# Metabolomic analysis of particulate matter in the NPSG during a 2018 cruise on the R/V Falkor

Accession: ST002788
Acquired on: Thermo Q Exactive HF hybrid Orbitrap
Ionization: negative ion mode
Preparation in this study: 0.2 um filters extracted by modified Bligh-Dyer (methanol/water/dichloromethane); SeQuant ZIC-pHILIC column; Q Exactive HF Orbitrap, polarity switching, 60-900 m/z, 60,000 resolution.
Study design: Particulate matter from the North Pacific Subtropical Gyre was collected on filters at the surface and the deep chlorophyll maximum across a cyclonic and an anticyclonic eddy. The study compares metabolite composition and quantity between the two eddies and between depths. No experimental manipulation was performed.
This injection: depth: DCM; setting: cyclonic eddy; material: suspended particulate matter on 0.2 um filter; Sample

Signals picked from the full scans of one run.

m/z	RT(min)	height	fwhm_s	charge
294.904	2.42	1.4e5	53	-
283.119	2.42	1.0e5	5	-
121.028	2.43	3.6e5	37	-
96.969	2.43	1.3e5	8	-
227.201	2.45	1.2e5	5	-
393.213	2.45	1.0e5	8	-
100.039	2.46	1.5e5	28	-
400.868	2.46	1.3e5	11	-
125.899	2.46	1.1e5	15	-
319.140	2.46	9.8e4	5	-
357.192	2.46	7.6e4	8	-
61.008	2.48	1.4e5	10	-
186.113	2.48	1.1e5	9	-
101.060	2.49	4.0e5	105	-
227.342	2.49	2.1e5	44	-
405.213	2.49	1.6e5	7	-
92.024	2.51	3.5e5	5	-
110.035	2.51	2.5e5	8	-
99.019	2.51	2.0e5	16	-
215.129	2.51	1.2e5	6	-
120.056	2.54	4.4e5	9	-
136.051	2.54	3.2e5	11	-
103.039	2.54	1.8e5	62	-
336.327	2.54	1.8e5	20	-
198.078	2.54	1.6e5	10	-
389.182	2.54	1.5e5	63	-
301.130	2.54	1.4e5	12	-
153.091	2.54	1.0e5	21	-
61.003	2.57	3.1e5	7	-
329.161	2.57	1.5e5	63	-
151.039	2.57	1.1e5	5	-
213.113	2.57	1.0e5	8	-
60.957	2.58	3.0e5	59	-
124.050	2.58	1.8e5	27	-
96.056	2.58	1.6e5	12	-
117.055	2.60	1.5e5	23	-
165.018	2.60	1.3e5	16	-
72.008	2.60	1.2e5	6	-
325.184	2.61	1.4e5	42	-
114.935	2.63	6.1e5	20	-
260.122	2.63	1.2e5	13	-
283.119	2.63	1.1e5	6	-
247.082	2.63	1.1e5	7	-
334.896	2.63	1.1e5	15	-
131.035	2.65	3.4e5	5	-
65.997	2.65	3.2e5	37	-
150.066	2.65	2.7e5	5	-
186.078	2.65	2.7e5	4	-
125.035	2.65	2.1e5	28	-
61.009	2.65	1.9e5	14	-
122.035	2.65	1.8e5	14	-
114.019	2.65	1.5e5	11	-
96.008	2.66	1.4e5	27	-
313.166	2.66	8.0e4	13	-
60.974	2.68	1.5e5	16	-
189.113	2.68	1.3e5	16	-
199.134	2.68	1.2e5	20	-
60.869	2.69	4.9e5	5	-
205.159	2.69	1.0e5	16	-
114.935	2.71	5.8e5	6	-
151.039	2.71	1.1e5	7	-
167.071	2.71	8.5e4	5	-
125.060	2.71	8.4e4	9	-
124.990	2.72	6.6e5	20	-
96.959	2.72	4.4e5	26	-
277.166	2.72	1.4e5	13	-
331.140	2.72	1.2e5	11	-
60.974	2.74	1.9e5	48	-
144.975	2.74	1.5e5	42	-
213.113	2.74	1.1e5	8	-
215.165	2.75	1.9e5	85	-
239.140	2.75	1.5e5	19	-
299.114	2.75	1.3e5	27	-
184.967	2.75	1.1e5	15	-
60.869	2.77	5.6e5	11	-
111.019	2.77	1.6e5	19	-
287.150	2.77	1.1e5	15	-
61.027	2.78	3.0e5	13	-
64.000	2.78	1.3e5	7	-
229.072	2.78	9.5e4	6	-
124.998	2.80	1.4e5	77	-
158.008	2.80	1.2e5	6	-
140.009	2.80	1.0e5	6	-
112.984	2.80	9.1e4	12	-
243.087	2.81	1.6e5	60	-
235.082	2.83	1.9e5	34	-
103.039	2.83	1.8e5	9	-
405.213	2.83	1.2e5	5	-
78.918	2.84	2.0e5	116	-
227.201	2.84	1.8e5	22	-
186.113	2.84	1.4e5	21	-
260.122	2.86	1.4e5	7	-
150.055	2.86	9.2e4	5	-
183.066	2.86	7.5e4	5	-
229.144	2.87	2.1e5	174	-
301.129	2.87	1.7e5	117	-
243.160	2.87	1.2e5	13	-
403.197	2.87	9.5e4	11	-
271.119	2.89	3.0e5	45	-
185.118	2.89	1.3e5	25	-
449.240	2.89	1.1e5	10	-
145.086	2.90	9.6e4	12	-
259.155	2.90	8.3e4	10	-
60.869	2.92	5.9e5	7	-
134.035	2.92	3.8e5	6	-
165.019	2.92	1.7e5	15	-
95.024	2.92	1.3e5	10	-
61.027	2.93	3.1e5	23	-
186.078	2.95	2.4e5	16	-
107.024	2.95	2.2e5	16	-
114.019	2.95	1.8e5	14	-
122.035	2.95	1.7e5	6	-
61.009	2.95	1.6e5	49	-
247.082	2.95	1.3e5	12	-
111.019	2.95	1.1e5	16	-
96.056	2.95	9.4e4	10	-
98.024	2.97	2.6e5	70	-
283.119	2.97	1.6e5	7	-
189.113	2.97	1.4e5	46	-
290.133	2.97	1.2e5	4	-
125.899	2.98	1.3e5	36	-
261.135	2.98	1.3e5	37	-
255.124	2.98	1.2e5	21	-
405.214	2.98	1.2e5	6	-
387.203	2.98	9.0e4	8	-
61.004	3.00	2.0e5	11	-
249.098	3.01	1.6e5	43	-
203.056	3.01	1.4e5	10	-
110.035	3.01	1.3e5	11	-
239.140	3.01	9.9e4	8	-
122.060	3.03	1.5e5	14	-
100.039	3.03	1.2e5	10	-
260.122	3.03	1.2e5	22	-
137.035	3.04	5.4e5	23	-
227.339	3.04	2.2e5	44	-
346.872	3.04	1.0e5	7	-
93.045	3.06	3.0e5	18	-
158.007	3.06	1.6e5	22	-
196.910	3.07	2.3e5	19	-
278.133	3.07	2.1e5	54	-
334.897	3.07	1.3e5	6	-
213.113	3.07	1.1e5	12	-
124.051	3.09	1.7e5	21	-
312.902	3.09	1.6e5	20	-
345.156	3.09	1.5e5	45	-
471.943	3.09	1.2e5	22	-
95.024	3.09	8.3e4	5	-
147.066	3.10	1.7e5	6	-
283.119	3.10	1.6e5	6	-
319.140	3.10	1.5e5	18	-
151.039	3.10	1.1e5	14	-
77.968	3.10	1.1e5	5	-
105.935	3.10	8.9e4	5	-
133.991	3.12	1.7e5	13	-
293.161	3.12	1.3e5	14	-
117.018	3.12	9.5e4	25	-
389.182	3.13	1.3e5	10	-
169.069	3.15	2.1e5	24	-
167.071	3.15	1.4e5	11	-
96.984	3.15	8.0e4	8	-
299.150	3.16	1.6e5	65	-
199.134	3.18	2.2e5	5	-
126.904	3.18	1.1e5	20	-
150.055	3.19	1.2e5	9	-
199.061	3.19	8.7e4	5	-
60.869	3.21	5.7e5	7	-
61.036	3.21	2.5e5	53	-
359.172	3.21	1.5e5	5	-
60.967	3.24	6.1e5	23	-
130.040	3.24	4.0e5	5	-
121.051	3.24	4.0e5	6	-
118.040	3.24	3.8e5	5	-
133.051	3.24	2.6e5	9	-
125.060	3.24	1.5e5	27	-
127.075	3.24	1.5e5	18	-
60.957	3.25	3.3e5	93	-
261.098	3.27	1.5e5	50	-
162.067	3.27	1.4e5	16	-
121.065	3.27	9.3e4	9	-
331.177	3.28	1.9e5	90	-
433.245	3.28	1.0e5	11	-
117.055	3.30	1.6e5	46	-
247.082	3.30	1.1e5	9	-
194.076	3.33	2.2e5	23	-
61.009	3.33	2.0e5	31	-
290.133	3.33	1.6e5	22	-
336.328	3.33	1.5e5	26	-
165.019	3.35	1.5e5	52	-
166.050	3.35	1.2e5	15	-
128.941	3.36	1.5e5	9	-
405.213	3.36	1.5e5	49	-
205.108	3.36	1.0e5	15	-
145.086	3.36	9.6e4	10	-
389.182	3.38	1.7e5	68	-
139.075	3.38	8.9e4	12	-
205.159	3.38	7.7e4	7	-
85.028	3.39	3.4e5	86	-
229.108	3.39	2.4e5	82	-
63.999	3.39	1.3e5	7	-
227.201	3.41	2.0e5	29	-
89.023	3.42	1.7e5	11	-
315.181	3.42	1.1e5	8	-
115.039	3.44	3.6e5	86	-
301.166	3.44	1.5e5	10	-
158.007	3.44	1.4e5	11	-
312.902	3.44	1.2e5	5	-
138.019	3.44	1.1e5	11	-
60.869	3.45	5.8e5	8	-
65.997	3.45	3.6e5	37	-
125.899	3.45	1.3e5	9	-
225.113	3.45	9.3e4	16	-
122.060	3.45	9.2e4	6	-
135.970	3.47	6.7e5	253	-
131.035	3.47	4.7e5	10	-
105.045	3.47	4.4e5	10	-
210.078	3.47	1.2e5	7	-
82.029	3.48	5.2e5	13	-
68.013	3.48	4.3e5	14	-
66.009	3.48	3.4e5	10	-
138.066	3.48	2.0e5	5	-
123.055	3.50	3.3e5	13	-
82.040	3.51	6.7e5	12	-
163.062	3.51	6.5e5	7	-
120.056	3.51	6.0e5	10	-
171.067	3.51	5.7e5	8	-
136.051	3.51	5.6e5	8	-
118.040	3.51	4.9e5	9	-
148.051	3.51	4.9e5	11	-
186.078	3.51	4.8e5	5	-
134.035	3.51	4.6e5	12	-
157.051	3.51	4.3e5	15	-
150.066	3.51	3.8e5	10	-
147.066	3.51	3.5e5	8	-
189.077	3.51	3.5e5	18	-
111.055	3.51	3.4e5	11	-
110.035	3.51	3.4e5	8	-
173.082	3.51	3.3e5	11	-
124.051	3.51	3.0e5	10	-
149.046	3.51	2.9e5	5	-
172.062	3.51	2.8e5	6	-
95.024	3.51	2.6e5	9	-
198.078	3.51	2.6e5	8	-
275.150	3.51	2.3e5	42	-
146.071	3.51	2.3e5	12	-
162.066	3.51	2.1e5	10	-
144.056	3.51	2.0e5	11	-
191.093	3.51	2.0e5	13	-
227.342	3.51	1.9e5	27	-
99.019	3.51	1.9e5	26	-
134.071	3.51	1.9e5	9	-
165.077	3.51	1.9e5	9	-
96.056	3.51	1.9e5	9	-
213.089	3.51	1.9e5	6	-
111.019	3.51	1.7e5	20	-
93.008	3.51	1.6e5	8	-
108.019	3.51	1.6e5	8	-
162.078	3.51	1.5e5	8	-
97.040	3.51	1.5e5	10	-
108.056	3.51	1.4e5	10	-
121.040	3.51	1.2e5	9	-
127.050	3.51	1.0e5	9	-
116.024	3.51	1.0e5	6	-
123.044	3.51	9.5e4	7	-
61.009	3.53	2.2e5	34	-
61.004	3.53	1.6e5	16	-
139.031	3.53	1.6e5	14	-
65.013	3.54	4.6e5	8	-
122.035	3.54	2.9e5	8	-
107.024	3.54	2.7e5	14	-
72.008	3.54	1.3e5	19	-
166.050	3.54	1.3e5	5	-
121.051	3.56	5.2e5	10	-
92.024	3.56	5.1e5	12	-
133.051	3.56	3.7e5	10	-
60.974	3.56	2.3e5	83	-
231.124	3.56	1.6e5	12	-
74.024	3.56	1.4e5	19	-
71.013	3.56	9.8e4	5	-
60.869	3.57	6.0e5	10	-
255.124	3.57	1.0e5	15	-
197.082	3.57	9.3e4	13	-
60.967	3.59	4.3e5	9	-
128.034	3.59	1.9e5	76	-
60.978	3.60	1.3e5	5	-
110.975	3.62	2.4e5	14	-
199.134	3.62	1.6e5	59	-
285.135	3.62	1.3e5	24	-
260.122	3.63	1.2e5	25	-
261.135	3.65	1.6e5	61	-
319.140	3.65	1.4e5	42	-
114.935	3.66	5.4e5	9	-
156.942	3.66	1.7e5	51	-
200.173	3.68	1.8e5	78	-
277.166	3.68	1.6e5	40	-
239.140	3.68	1.6e5	38	-
63.999	3.68	1.3e5	11	-
101.034	3.69	2.3e5	11	-
84.008	3.69	2.1e5	119	-
299.150	3.69	1.7e5	5	-
349.187	3.69	1.4e5	5	-
144.974	3.71	1.4e5	66	-
336.328	3.71	1.4e5	31	-
137.940	3.71	9.6e4	8	-
60.979	3.73	1.3e5	12	-
74.024	3.73	1.3e5	7	-
205.108	3.73	1.3e5	9	-
194.905	3.73	1.3e5	40	-
131.070	3.73	1.2e5	9	-
299.114	3.73	8.3e4	15	-
303.145	3.74	2.3e5	77	-
96.008	3.74	1.5e5	26	-
161.045	3.74	1.1e5	25	-
312.902	3.74	1.1e5	10	-
247.082	3.74	1.0e5	8	-
60.016	3.77	1.5e5	26	-
216.095	3.77	9.0e4	11	-
301.166	3.79	1.3e5	11	-
134.046	3.80	6.6e5	27	-
81.045	3.80	4.8e5	8	-
121.051	3.80	4.0e5	11	-
123.055	3.80	3.8e5	15	-
124.051	3.80	3.5e5	13	-
122.035	3.80	2.9e5	11	-
121.040	3.80	1.5e5	7	-
120.056	3.82	5.6e5	5	-
130.040	3.82	5.1e5	5	-
131.035	3.82	5.1e5	5	-
118.040	3.82	4.2e5	8	-
171.067	3.82	4.1e5	5	-
105.045	3.82	4.1e5	5	-
134.035	3.82	3.3e5	5	-
133.051	3.82	2.9e5	8	-
147.066	3.82	2.1e5	3	-
162.067	3.82	2.1e5	8	-
146.072	3.82	2.0e5	11	-
172.062	3.82	1.6e5	6	-
249.098	3.82	1.4e5	57	-
96.056	3.82	1.1e5	9	-
84.950	3.83	1.7e5	14	-
96.959	3.83	1.5e5	41	-
61.007	3.83	1.3e5	4	-
205.159	3.83	9.5e4	8	-
329.161	3.85	1.4e5	30	-
189.113	3.85	1.2e5	20	-
82.953	3.86	2.9e5	10	-
227.092	3.86	1.7e5	32	-
169.086	3.86	1.3e5	38	-
293.125	3.86	1.2e5	30	-
287.150	3.86	8.2e4	6	-
199.061	3.86	8.2e4	5	-
287.114	3.88	2.2e5	25	-
119.034	3.88	1.8e5	64	-
125.899	3.88	1.1e5	17	-
61.017	3.89	6.6e5	7	-
105.045	3.89	4.5e5	5	-
325.184	3.89	1.3e5	7	-
293.161	3.89	1.2e5	16	-
191.092	3.89	9.9e4	7	-
361.151	3.89	9.2e4	6	-
345.156	3.91	9.9e4	5	-
95.979	3.92	4.2e5	265	-
168.004	3.92	2.3e5	40	-
111.044	3.92	1.5e5	40	-
93.000	3.94	5.0e5	11	-
299.114	3.94	9.5e4	7	-
61.027	3.97	2.8e5	14	-
393.214	3.97	1.2e5	8	-
301.166	3.98	1.7e5	27	-
239.140	3.98	1.1e5	9	-
127.075	3.98	1.1e5	22	-
257.939	3.98	1.1e5	10	-
346.872	3.98	1.0e5	8	-
213.113	3.98	9.0e4	8	-
60.869	4.00	6.4e5	8	-
61.115	4.00	6.4e5	14	-
82.029	4.00	6.3e5	4	-
68.013	4.00	5.6e5	5	-
150.066	4.00	3.7e5	5	-
133.051	4.00	3.3e5	4	-
65.997	4.00	2.9e5	5	-
110.035	4.00	2.8e5	5	-
99.019	4.00	1.9e5	10	-
111.019	4.00	1.6e5	24	-
121.040	4.00	1.3e5	8	-
60.957	4.01	2.4e5	16	-
205.108	4.01	1.2e5	14	-
178.080	4.03	1.6e5	12	-
161.045	4.03	1.3e5	9	-
125.060	4.03	1.1e5	8	-
64.000	4.06	1.2e5	20	-
113.060	4.07	2.1e5	76	-
217.071	4.07	1.8e5	33	-
60.869	4.09	4.8e5	5	-
193.066	4.09	2.0e5	39	-
61.027	4.10	3.1e5	14	-
180.093	4.10	2.2e5	21	-
231.124	4.10	1.5e5	22	-
167.071	4.10	9.6e4	13	-
138.019	4.10	8.5e4	5	-
199.061	4.10	8.2e4	7	-
